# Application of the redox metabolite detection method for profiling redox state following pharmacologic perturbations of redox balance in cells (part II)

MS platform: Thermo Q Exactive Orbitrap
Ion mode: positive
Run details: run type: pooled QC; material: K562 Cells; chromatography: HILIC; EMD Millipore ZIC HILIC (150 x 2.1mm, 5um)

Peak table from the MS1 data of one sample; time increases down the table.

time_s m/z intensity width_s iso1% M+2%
737 204.124 2.7e4 18 - -
739 139.018 6.7e4 13 - -
739 621.442 5.0e4 15 - -
739 212.106 5.0e4 11 - -
739 239.932 4.0e4 28 - -
739 156.138 3.9e4 66 - -
739 128.082 3.7e4 13 - -
739 256.263 3.5e4 76 - -
739 211.108 3.1e4 11 - -
739 116.107 3.0e4 33 - -
739 285.181 3.0e4 11 - -
739 120.972 3.0e4 20 - -
739 336.326 2.7e4 20 - -
742 362.985 8.1e4 37 - -
742 341.003 6.5e4 46 - -
742 606.084 4.5e4 13 - -
742 177.958 4.1e4 39 - -
742 238.898 3.9e4 20 - -
742 223.063 3.8e4 37 - -
742 262.143 3.6e4 20 - -
742 365.206 3.5e4 28 - -
742 251.046 3.1e4 20 - -
744 202.922 9.4e4 28 - -
744 197.017 4.4e4 48 - -
744 224.164 4.2e4 85 - -
744 171.100 4.1e4 24 - -
744 121.040 3.8e4 59 - -
744 168.113 3.6e4 28 - -
744 376.060 3.4e4 15 - -
744 182.165 3.3e4 44 - -
744 163.098 3.0e4 13 - -
744 403.305 2.9e4 20 - -
744 185.154 2.8e4 17 - -
744 215.094 2.7e4 9 - -
744 273.960 2.7e4 17 - -
746 710.077 1.0e5 7 - -
746 186.912 7.0e4 28 - -
746 186.944 5.5e4 28 - -
746 384.967 5.4e4 33 - -
746 201.973 4.9e4 26 - -
